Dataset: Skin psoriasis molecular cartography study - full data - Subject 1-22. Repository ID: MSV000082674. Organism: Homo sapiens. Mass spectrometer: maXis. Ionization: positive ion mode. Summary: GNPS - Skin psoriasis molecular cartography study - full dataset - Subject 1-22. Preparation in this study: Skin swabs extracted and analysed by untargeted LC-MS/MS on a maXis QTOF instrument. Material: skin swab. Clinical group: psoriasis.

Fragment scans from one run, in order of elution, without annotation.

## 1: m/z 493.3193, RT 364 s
177.1091   100.0; 217.0982   48.8; 324.1054   42.5; 327.1861   60.0; 342.2693   51.2; 347.0378   57.5; 366.1357   47.5; 370.1729   73.7; 402.1740   51.2; 437.1880   48.8; 460.1805   45.0; 481.2575   45.0; 491.2467   56.2; 491.3046   51.2

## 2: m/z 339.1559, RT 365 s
135.1024   16.6; 166.0824   22.3; 299.1693   6.8; 321.2536   24.6; 321.2845   12.2; 337.1758   14.8; 339.1593   100.0

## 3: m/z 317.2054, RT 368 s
99.0385   63.9; 123.1211   94.5; 151.0943   29.2; 151.1476   100.0; 260.0934   61.1; 267.2493   77.8; 282.2945   55.6; 315.1575   47.2

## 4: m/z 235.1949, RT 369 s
86.0969   100.0; 87.0982   59.0; 93.0716   46.2; 119.0519   19.4; 188.9553   41.0

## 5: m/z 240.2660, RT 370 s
101.0572   12.6; 165.1548   11.1; 177.0119   14.0; 223.2038   23.0; 240.2680   100.0

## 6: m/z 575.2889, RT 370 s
87.0470   49.8; 89.0622   68.0; 117.0901   58.5; 133.0880   74.6; 134.0931   38.9; 161.1075   24.4; 175.0954   24.4; 177.1083   100.0; 213.0404   25.1; 233.1663   26.9; 249.0877   23.3; 297.2082   22.5; 309.1813   23.3; 481.2509   22.2

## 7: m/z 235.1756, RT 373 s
86.0956   100.0; 101.9792   29.0

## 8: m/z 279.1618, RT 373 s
133.1078   12.5; 149.0240   100.0; 179.1517   16.8; 193.1474   5.8; 196.9815   13.3; 205.0927   10.0; 206.0860   10.3; 223.0930   23.3; 224.1051   35.3; 237.1456   9.5; 245.2386   16.0; 277.1782   9.5; 279.1656   42.1

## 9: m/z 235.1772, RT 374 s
86.0983   22.3; 117.9973   8.4; 136.0064   9.6; 152.0127   3.4; 192.1079   11.7; 194.0805   11.2; 235.1775   100.0

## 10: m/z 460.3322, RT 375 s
87.0431   31.3; 89.0609   20.1; 130.0419   16.9; 143.1046   18.7; 173.0813   18.3; 187.0816   18.3; 204.0856   31.7; 255.0252   15.5; 262.1064   20.1; 313.2678   21.2; 441.1312   13.7; 441.3257   17.3; 442.3135   100.0; 460.3258   37.0

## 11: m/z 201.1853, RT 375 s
111.0781   12.0; 131.1042   10.6; 158.9547   6.8; 181.1651   10.1; 201.1880   100.0

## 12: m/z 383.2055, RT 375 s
203.0909   62.1; 239.0903   40.0; 255.1317   49.5; 257.1636   55.8; 289.2696   60.0; 329.1785   68.4; 331.2041   100.0; 359.1904   61.1; 359.3328   43.2; 362.2411   62.1; 363.2289   58.9; 365.2702   39.0; 381.2253   40.0; 381.2884   36.8

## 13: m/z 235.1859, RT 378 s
86.0978   9.1; 87.1006   14.8; 210.9563   6.3; 212.9669   5.9; 217.1800   10.8; 235.1830   100.0

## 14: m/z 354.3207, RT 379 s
131.0924   9.0; 147.0809   6.2; 150.0927   8.2; 163.1178   12.1; 195.2097   6.0; 209.0687   5.7; 222.1013   11.4; 245.2291   10.9; 251.1297   8.7; 295.2819   8.8; 321.2871   9.3; 331.3030   100.0; 332.3166   7.8; 354.3236   46.7

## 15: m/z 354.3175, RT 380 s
77.0086   14.4; 117.0739   23.5; 131.0882   12.0; 137.1347   19.1; 149.0991   21.6; 151.0120   12.9; 231.1273   11.5; 314.3000   12.9; 330.9956   12.5; 331.3052   100.0; 332.2980   12.5; 332.3170   14.8; 333.2956   13.9; 354.3186   53.2

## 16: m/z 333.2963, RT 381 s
91.0537   40.0; 119.0505   100.0; 151.0927   53.3; 190.0500   37.5; 223.2043   31.7; 240.2682   25.0; 315.1566   35.8; 333.2951   75.0

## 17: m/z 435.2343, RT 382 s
133.0860   18.6; 161.1374   13.1; 179.0154   17.0; 240.2397   16.7; 261.1556   20.2; 263.1720   16.0; 270.0415   14.1; 334.1569   15.4; 334.3023   14.4; 355.2869   100.0; 356.2844   40.7; 357.2899   16.3; 375.1626   19.6; 433.2509   16.7

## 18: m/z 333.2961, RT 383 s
91.0542   51.2; 107.0721   41.1; 151.0970   84.5; 197.0962   65.1; 240.2796   100.0; 288.9260   41.1; 308.1887   51.9; 331.1675   25.6

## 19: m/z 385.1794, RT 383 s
91.0540   8.2; 229.1504   7.4; 245.1379   14.6; 282.3284   9.4; 323.1578   7.9; 325.3408   11.9; 347.0634   9.7; 352.3474   8.2; 360.2289   7.9; 365.3226   11.1; 368.2850   15.1; 383.1851   9.4; 383.2652   14.1; 385.1808   100.0

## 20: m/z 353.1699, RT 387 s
95.0155   14.3; 97.0724   15.1; 99.0639   48.5; 113.0605   17.2; 142.9341   16.7; 237.1093   13.5; 293.1018   13.7; 314.2891   13.7; 331.2995   70.6; 332.2913   24.0; 333.1803   18.9; 338.1186   18.3; 349.3185   15.9; 353.1677   100.0

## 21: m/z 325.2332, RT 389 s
95.0881   20.7; 127.1094   5.2; 177.1609   6.4; 183.1383   9.1; 201.1054   6.9; 243.0223   6.6; 243.0708   6.8; 285.2352   3.2; 306.2758   2.8; 325.2378   100.0

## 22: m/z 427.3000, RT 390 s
97.1080   16.5; 114.0916   19.0; 175.0280   14.2; 237.1579   13.9; 263.0748   13.0; 303.1776   19.9; 305.1535   21.2; 324.3195   95.6; 325.2420   17.1; 325.3049   52.2; 387.2180   14.6; 393.3441   17.4; 408.3293   25.3; 427.2950   100.0

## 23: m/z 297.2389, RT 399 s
95.0464   0.6; 151.1082   0.7; 205.1897   0.6; 211.9539   0.5; 237.0174   0.7; 251.2462   0.8; 263.2381   1.0; 297.2409   100.0

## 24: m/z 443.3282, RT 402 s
182.9908   14.0; 227.1444   13.7; 236.2115   13.5; 256.1818   11.8; 265.8611   14.0; 283.1792   9.4; 347.3250   15.2; 359.0546   10.4; 384.0984   10.1; 391.3535   12.3; 425.1944   10.8; 425.3415   11.8; 441.2525   9.6; 443.3327   100.0

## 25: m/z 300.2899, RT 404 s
95.0810   4.4; 111.1142   3.8; 171.0375   1.4; 197.2162   4.8; 200.1751   4.7; 221.2238   2.8; 241.1149   2.6; 241.9759   4.0; 263.2317   4.7; 281.2475   2.9; 282.2555   2.5; 283.2672   12.5; 298.3512   16.7; 300.2933   100.0

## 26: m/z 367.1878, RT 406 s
97.1072   16.8; 124.9061   6.7; 142.9364   13.4; 159.0487   20.1; 250.1602   15.1; 255.9989   6.0; 264.9806   21.8; 285.1232   9.4; 285.2587   16.8; 293.1378   17.1; 323.1725   9.7; 367.1904   100.0

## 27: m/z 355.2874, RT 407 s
97.0992   12.8; 117.0714   16.4; 131.0843   13.9; 149.1368   12.3; 219.1801   12.3; 221.0123   15.1; 263.2391   28.3; 285.2498   13.2; 331.3063   100.0; 332.3053   21.0; 337.2696   14.4; 349.3109   13.2; 353.2799   34.9; 355.2822   81.7

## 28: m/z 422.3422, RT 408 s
93.0499   12.6; 131.0674   11.6; 142.0871   17.2; 211.2006   13.0; 240.2404   16.9; 255.2241   24.6; 275.2544   9.9; 313.2757   88.2; 341.3093   14.7; 387.3175   100.0; 388.3063   22.2; 399.1906   9.7; 405.3248   9.2; 406.3252   9.7

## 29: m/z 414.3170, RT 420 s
83.0831   10.6; 108.0729   9.4; 117.0970   14.0; 130.0513   56.0; 133.0930   12.3; 148.0598   89.3; 177.1120   8.4; 307.2614   45.2; 308.2736   16.6; 317.3097   16.0; 334.3380   10.2; 370.0252   8.2; 397.2672   15.2; 414.3191   100.0

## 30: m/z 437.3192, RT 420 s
98.9872   8.8; 170.0425   18.3; 201.1637   6.2; 221.1547   7.2; 239.1340   7.5; 339.2942   32.6; 340.3156   16.5; 401.3248   31.3; 417.3948   8.5; 419.2411   11.9; 421.3421   10.6; 423.3513   7.0; 435.3177   9.3; 437.3206   100.0

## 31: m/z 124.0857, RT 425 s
124.0865   100.0

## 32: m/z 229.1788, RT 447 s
165.0933   9.0; 229.1802   100.0

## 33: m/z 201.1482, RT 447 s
109.1009   12.4; 128.1117   13.0; 145.1260   11.8; 201.1452   100.0

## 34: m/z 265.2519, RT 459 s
83.0883   7.4; 107.0880   7.4; 150.1351   7.5; 154.1307   10.1; 160.0903   5.2; 165.1678   11.8; 168.0558   6.1; 179.1052   7.4; 203.1082   4.3; 219.2063   4.9; 225.1506   6.4; 247.2320   17.2; 248.2399   11.0; 265.2495   100.0

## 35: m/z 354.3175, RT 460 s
85.1008   3.9; 99.0596   5.7; 117.0738   9.0; 135.0839   6.4; 147.0784   4.6; 295.2710   3.7; 311.2668   3.8; 313.2890   10.7; 331.3008   100.0; 332.3042   29.5; 333.2956   3.6; 341.2947   3.6; 349.3148   17.6; 354.3153   82.3

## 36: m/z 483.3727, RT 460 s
82.9453   22.9; 111.1140   11.6; 167.1075   17.5; 177.1098   18.4; 211.1413   14.0; 219.0994   11.6; 239.1493   10.4; 267.2040   11.0; 322.3235   25.5; 337.2956   11.3; 339.3011   25.8; 372.0993   10.1; 481.3516   18.7; 483.3706   100.0

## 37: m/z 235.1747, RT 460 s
86.0980   100.0; 113.1054   20.3; 207.0993   17.7; 218.0632   17.3

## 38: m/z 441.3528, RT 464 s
80.9452   21.7; 81.0345   16.1; 93.0675   30.0; 153.0933   20.4; 156.0698   23.0; 191.1758   22.6; 201.1676   12.6; 213.1233   29.6; 235.2401   17.8; 295.2939   23.9; 379.2978   16.1; 423.2024   14.3; 439.3481   14.8; 441.3490   100.0

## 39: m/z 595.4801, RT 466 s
99.1188   18.9; 133.0869   28.1; 154.0938   16.8; 155.1844   18.4; 165.1657   15.4; 177.1106   48.4; 221.1411   23.3; 238.1581   15.4; 265.1654   17.7; 283.1834   21.2; 311.2935   18.0; 313.3116   25.3; 371.2258   31.6; 595.4718   100.0

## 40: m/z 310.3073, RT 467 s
111.0828   8.4; 135.1185   10.1; 155.1018   6.8; 168.0529   7.2; 181.1881   6.9; 184.1703   6.7; 187.0938   6.9; 219.2107   10.5; 235.8953   7.9; 253.2273   7.1; 271.2594   14.7; 293.2885   7.1; 294.2851   9.5; 310.3100   100.0

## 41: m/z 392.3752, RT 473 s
89.0577   6.6; 133.0873   8.6; 137.1026   8.8; 151.0971   66.8; 152.1015   7.9; 163.0997   11.1; 287.3001   7.4; 301.0591   6.7; 313.3185   6.7; 332.1492   7.4; 375.3441   100.0; 376.3493   32.2; 390.2520   10.1; 392.3785   9.1

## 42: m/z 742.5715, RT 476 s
117.0931   5.1; 133.0843   9.3; 175.1293   8.7; 177.1084   4.4; 255.1703   3.5; 309.1998   3.1; 311.2940   100.0; 312.2978   20.6; 313.2994   3.6; 742.5672   47.0

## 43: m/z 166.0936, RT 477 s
124.0855   13.8; 125.0732   7.5; 125.0898   5.4; 148.0844   3.8; 166.0952   100.0

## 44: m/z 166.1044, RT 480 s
107.0535   83.3; 124.0902   100.0; 125.0837   79.2; 148.0867   44.8; 149.0894   68.7

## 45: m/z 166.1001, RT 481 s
124.0872   18.9; 125.0897   11.1; 166.0962   100.0

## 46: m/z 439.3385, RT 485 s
99.0484   9.7; 107.0813   7.5; 123.1143   9.0; 191.1793   9.3; 208.2218   9.7; 209.2021   6.0; 217.1922   6.3; 234.0898   7.0; 265.1824   5.9; 398.2366   6.2; 421.4016   7.2; 437.2069   5.4; 437.3292   16.9; 439.3413   100.0

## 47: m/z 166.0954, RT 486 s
120.0869   4.7; 124.0894   15.3; 125.0832   4.9; 149.0719   4.2; 151.0149   4.8; 166.0983   100.0

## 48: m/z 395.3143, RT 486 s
95.0486   3.2; 113.0568   3.3; 151.1458   3.3; 172.0709   4.1; 199.1635   3.2; 201.1038   2.8; 237.1138   2.9; 240.2437   2.8; 285.1818   3.9; 307.2528   3.5; 336.2856   2.7; 353.2723   3.1; 393.2778   3.4; 395.3119   100.0

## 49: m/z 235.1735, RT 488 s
86.0951   100.0; 217.1021   29.9

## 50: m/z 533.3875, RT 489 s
89.0608   9.4; 99.0788   8.5; 133.0815   11.8; 173.1141   11.0; 223.1463   8.0; 271.1126   8.5; 280.1465   7.5; 339.2919   19.7; 369.2672   11.0; 427.2346   9.3; 475.2882   8.5; 515.4276   9.7; 531.3735   9.1; 533.3823   100.0

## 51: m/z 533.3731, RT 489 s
113.1321   7.8; 129.0961   9.0; 175.0945   12.2; 180.9184   9.9; 195.1010   11.4; 195.1198   7.4; 196.1011   7.4; 199.1309   8.4; 229.1491   10.5; 234.1942   6.0; 295.2100   7.8; 389.3046   8.9; 531.3618   8.4; 533.3780   100.0

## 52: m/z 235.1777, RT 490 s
86.0944   14.1; 111.0545   2.4; 119.0828   2.8; 190.1610   2.4; 219.0724   1.7; 235.1800   100.0

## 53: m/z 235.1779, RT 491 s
86.0955   13.8; 235.1783   100.0

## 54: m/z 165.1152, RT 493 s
124.0871   100.0; 125.0716   45.8

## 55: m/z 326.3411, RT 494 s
97.1028   15.6; 109.1032   16.7; 261.8984   10.4; 267.1548   9.8; 283.1267   11.0; 284.2848   7.3; 285.1747   10.6; 307.2894   4.0; 311.2978   6.5; 326.3400   100.0

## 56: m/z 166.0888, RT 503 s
109.0655   26.3; 124.0847   100.0; 125.0719   25.4; 148.0900   25.0

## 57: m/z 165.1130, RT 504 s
84.0445   29.7; 124.0875   76.9; 148.0831   16.4; 165.1163   100.0

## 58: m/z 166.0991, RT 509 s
124.0830   12.0; 126.0571   4.0; 148.0833   9.4; 166.0973   100.0

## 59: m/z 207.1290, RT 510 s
124.0824   13.4; 126.0635   8.3; 148.0855   20.8; 165.0681   6.0; 165.1137   70.4; 166.0971   30.0; 166.1188   9.1; 166.2024   3.0; 191.0973   8.1; 207.1261   100.0

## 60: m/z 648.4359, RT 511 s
99.1159   24.6; 107.0835   21.4; 133.0828   21.4; 168.0413   22.2; 169.1970   21.4; 176.1427   25.4; 177.1068   31.6; 225.2528   75.1; 283.2993   50.9; 284.3073   26.3; 367.2296   22.2; 405.2388   25.4; 427.3646   27.8; 648.4366   100.0

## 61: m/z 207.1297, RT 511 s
148.0900   55.6; 150.1035   18.5; 165.1129   53.2; 166.0973   100.0

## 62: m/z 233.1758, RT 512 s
86.0986   100.0; 109.1013   35.6; 130.0298   41.1; 143.1104   39.9; 187.0977   23.3

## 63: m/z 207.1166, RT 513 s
80.9488   16.9; 146.0542   14.0; 165.1132   100.0; 166.1032   21.6

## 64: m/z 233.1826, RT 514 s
86.0964   100.0; 176.0694   39.2; 176.0889   26.9; 216.0374   25.1

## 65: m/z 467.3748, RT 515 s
89.0614   10.4; 133.1031   5.2; 170.9787   5.5; 181.0283   4.1; 193.1211   5.2; 227.0986   5.8; 267.2015   3.3; 270.1139   3.5; 279.0888   3.5; 293.1602   4.0; 353.0900   3.6; 421.8380   3.8; 465.3662   9.2; 467.3766   100.0

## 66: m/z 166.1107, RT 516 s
95.0682   14.7; 124.0851   100.0; 125.0694   48.9; 125.0876   24.0; 151.0044   13.8

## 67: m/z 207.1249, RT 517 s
148.0867   22.5; 150.0661   24.2; 165.1124   100.0; 166.0999   69.7; 167.0845   18.0; 190.1346   27.0; 191.0882   29.8

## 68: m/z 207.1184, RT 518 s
124.0811   22.4; 125.0674   12.1; 150.0653   30.5; 165.1202   73.6; 166.0956   100.0; 167.0901   27.0; 171.0027   12.1; 189.0860   28.7

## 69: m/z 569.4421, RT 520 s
99.0819   3.9; 147.1025   4.7; 159.1162   3.9; 165.1051   3.6; 183.1151   4.0; 199.1386   3.8; 205.1220   3.6; 247.1748   3.9; 282.2816   3.6; 283.2987   3.6; 313.1681   3.6; 411.3658   12.4; 495.3240   3.9; 569.4412   100.0

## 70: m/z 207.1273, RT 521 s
124.0851   18.0; 146.0482   6.8; 148.0888   13.0; 150.0648   13.4; 164.0854   3.9; 165.1147   100.0; 166.0962   10.9; 166.1224   12.8; 207.1252   73.8

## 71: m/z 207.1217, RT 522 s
124.0837   4.6; 150.0679   7.0; 165.1106   17.0; 166.0975   23.4; 171.1225   4.2; 207.1244   100.0

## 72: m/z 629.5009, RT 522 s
87.0446   8.4; 95.0922   6.7; 117.0868   6.4; 156.1796   7.7; 175.1291   5.6; 185.1288   6.4; 192.9039   6.3; 225.2538   7.3; 283.2990   9.6; 406.2550   7.3; 442.3257   8.3; 627.4528   5.7; 627.4780   7.5; 629.4949   100.0

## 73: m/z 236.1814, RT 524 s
86.0960   100.0; 218.1300   30.7

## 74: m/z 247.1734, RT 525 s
124.0855   100.0; 148.0828   29.8; 207.1535   9.7

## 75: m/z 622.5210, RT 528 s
171.1376   76.3; 265.9532   22.2; 274.9327   19.8; 287.9453   27.7; 290.9256   37.7; 331.9511   37.1; 393.9745   25.9; 413.9765   37.6; 455.9819   27.0; 475.9867   19.6; 477.9912   33.8; 540.0059   58.4; 558.0158   24.6; 622.5226   100.0

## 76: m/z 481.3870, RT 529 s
165.0897   3.5; 197.1495   3.5; 213.1036   3.7; 265.1832   3.1; 267.1319   5.3; 270.3060   4.3; 320.9494   4.7; 323.2025   5.2; 438.3672   3.9; 466.2144   3.3; 478.4436   5.2; 479.2519   3.6; 479.3740   19.5; 481.3813   100.0

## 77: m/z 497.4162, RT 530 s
85.1017   9.9; 121.1002   9.2; 129.0620   11.0; 137.1004   8.3; 172.8617   13.8; 194.1178   9.8; 205.1964   10.3; 250.2565   10.7; 353.2533   9.8; 389.2231   8.8; 475.4047   13.4; 478.4673   9.2; 495.3595   11.4; 497.4170   100.0

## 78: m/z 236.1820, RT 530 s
176.0744   31.4; 236.1811   100.0

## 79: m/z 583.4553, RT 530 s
87.0472   2.9; 95.0533   2.9; 155.1709   2.3; 201.1448   2.4; 212.0351   2.3; 279.2275   2.1; 345.7314   2.4; 411.3604   17.4; 412.3726   3.3; 461.2691   2.4; 536.5115   2.4; 581.3652   2.2; 581.4502   2.3; 583.4535   100.0

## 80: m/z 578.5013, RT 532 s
99.0429   21.4; 151.1111   12.9; 171.1389   100.0; 180.0775   20.6; 191.9076   16.7; 199.1656   20.9; 200.1741   19.2; 241.2577   11.2; 282.2773   24.6; 301.3049   17.9; 408.7672   12.2; 545.2991   11.4; 576.4297   12.4; 578.5013   49.5

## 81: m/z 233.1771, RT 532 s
86.0961   100.0; 130.0266   30.5; 190.8988   30.0; 191.9022   28.9; 192.9069   27.3; 193.0873   25.7

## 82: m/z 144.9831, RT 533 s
87.0194   11.6; 104.0472   51.1; 104.9307   3.8; 121.9656   100.0; 129.0295   8.9; 144.9811   70.9

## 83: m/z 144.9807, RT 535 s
103.9573   14.1; 104.0527   19.7; 105.9538   15.2; 121.9667   100.0; 122.0980   10.0; 131.9649   13.8

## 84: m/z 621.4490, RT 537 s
211.1014   4.1; 246.9256   5.0; 274.9314   3.8; 287.9526   7.4; 289.9501   7.1; 290.9292   4.2; 331.9558   6.9; 393.9808   5.0; 433.3500   4.2; 476.0063   8.3; 477.9936   6.1; 540.0182   13.1; 558.0253   6.7; 621.4545   100.0

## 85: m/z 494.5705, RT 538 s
115.0750   72.8; 212.0362   33.0; 213.0780   50.0; 256.9419   36.4; 268.2997   67.1; 270.3128   70.5; 298.3512   43.2; 314.3235   62.5; 346.0727   40.9; 408.7659   27.3; 461.3899   39.8; 489.7895   31.8; 491.3015   100.0; 493.0685   61.4

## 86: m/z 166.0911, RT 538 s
110.0660   17.0; 121.0702   21.1; 124.0868   100.0; 125.0713   26.7; 148.0766   36.4

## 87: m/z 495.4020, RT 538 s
133.0860   10.3; 171.0069   7.9; 175.1274   9.4; 187.0099   7.6; 195.1366   9.0; 196.1381   9.2; 270.3188   24.9; 271.3072   11.0; 287.2404   11.7; 318.7977   7.2; 336.8072   12.4; 445.8174   7.4; 478.4029   8.1; 495.3947   100.0

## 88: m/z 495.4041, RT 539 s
127.1503   8.6; 157.1028   8.1; 187.0272   7.5; 193.1196   10.8; 269.3141   5.2; 270.3120   4.9; 298.8311   9.7; 309.8176   6.7; 368.2211   9.6; 381.8061   6.5; 444.1111   5.2; 492.5602   5.3; 492.8138   5.0; 495.4101   100.0

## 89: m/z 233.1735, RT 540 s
86.0974   100.0; 174.9936   31.2; 189.0982   40.1; 199.0066   32.3; 204.0731   19.3

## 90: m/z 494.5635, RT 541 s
101.0641   3.1; 149.0950   3.6; 215.1276   3.1; 230.1390   4.3; 270.3183   11.2; 271.3134   3.8; 281.0952   5.3; 307.1126   2.8; 365.2439   2.9; 453.3566   2.6; 453.7788   2.4; 457.2898   3.1; 492.4571   2.4; 494.5646   100.0

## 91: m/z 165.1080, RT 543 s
80.9470   10.8; 122.0771   8.1; 123.0904   6.4; 124.0848   62.3; 124.1251   2.9; 165.1110   100.0
